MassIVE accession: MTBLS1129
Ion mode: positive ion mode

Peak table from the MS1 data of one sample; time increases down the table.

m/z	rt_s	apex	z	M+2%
232.924	5	6.8e3	-	-
220.023	5	7.4e3	-	-
279.089	7	7.5e3	-	-
145.003	7	4.1e3	-	-
237.071	7	4.2e3	-	-
290.944	8	9.1e3	-	-
230.886	8	4.0e3	-	-
144.998	8	4.3e3	-	-
255.010	9	4.3e3	-	-
215.092	9	8.2e3	-	-
273.955	9	1.5e4	-	-
220.020	9	7.1e3	-	-
220.023	10	6.5e3	-	-
165.043	10	8.0e3	-	-
231.907	11	6.3e3	-	-
279.907	11	4.0e3	-	-
279.092	11	7.4e3	-	-
137.969	11	4.0e3	-	-
218.971	11	5.0e3	-	-
239.962	12	4.3e3	-	-
144.998	12	4.5e3	-	-
255.006	13	4.4e3	-	-
202.010	13	4.4e3	-	-
279.089	14	7.2e3	-	-
231.904	14	6.1e3	-	-
220.023	15	6.8e3	-	-
232.927	15	6.7e3	-	-
129.977	15	4.7e3	-	-
215.092	15	7.8e3	-	-
165.045	16	8.7e3	2	-
290.945	16	1.0e4	-	-
220.020	16	6.2e3	-	-
218.974	16	4.6e3	-	-
126.988	16	4.9e3	-	-
203.221	17	6.6e3	-	-
185.556	17	4.0e3	-	-
112.109	17	4.7e3	-	-
146.162	18	5.9e3	-	-
129.135	18	5.3e3	-	-
187.054	18	2.8e4	1	16
126.994	18	9.2e3	-	-
274.961	18	7.9e3	-	-
168.563	18	7.6e3	-	-
182.087	18	6.7e3	-	-
195.085	18	4.9e3	-	-
159.561	18	4.5e3	-	-
151.033	18	3.0e4	1	14
82.012	18	2.7e4	-	-
242.999	18	2.6e4	-	-
95.057	18	2.6e4	-	-
243.999	18	2.6e4	-	-
199.611	18	2.5e4	2	-
257.975	18	2.5e4	-	-
198.938	18	2.1e4	-	-
169.042	18	1.9e4	-	-
146.026	18	1.7e4	-	-
301.035	18	1.7e4	-	-
178.119	18	1.6e4	-	-
255.938	18	1.4e4	-	-
341.192	18	1.2e4	-	-
262.007	18	1.1e4	-	-
261.008	18	1.0e4	-	-
323.088	18	8.4e3	-	-
186.632	18	8.3e3	-	-
168.022	18	7.9e3	-	-
216.947	18	7.9e3	-	-
300.074	18	7.5e3	-	-
73.530	18	5.9e3	-	-
186.034	18	5.9e3	-	-
159.557	18	5.3e3	-	-
275.980	18	4.4e3	-	-
83.012	18	4.0e3	-	-
372.259	19	8.7e3	-	-
109.073	19	7.8e3	-	-
213.096	19	6.8e3	-	-
126.100	19	6.4e3	-	-
398.211	19	5.1e3	-	-
174.131	19	4.3e3	-	-
84.078	19	2.5e4	-	-
317.049	19	4.5e3	-	-
309.165	19	4.4e3	-	-
334.913	19	4.3e3	-	-
389.020	19	3.2e4	-	-
404.993	19	2.2e4	-	-
169.093	19	2.1e4	-	-
443.125	19	1.7e4	-	-
321.033	19	1.2e4	-	-
540.971	19	1.2e4	-	-
220.932	19	8.7e3	-	-
408.920	19	8.0e3	-	-
356.906	19	6.5e3	-	-
185.111	19	5.3e3	-	-
262.136	19	4.2e3	-	-
562.963	20	3.2e4	-	-
531.014	20	3.0e4	-	-
479.002	20	2.5e4	-	-
320.868	20	1.8e4	-	-
424.896	20	1.8e4	-	-
494.977	20	1.7e4	-	-
440.869	20	1.6e4	-	-
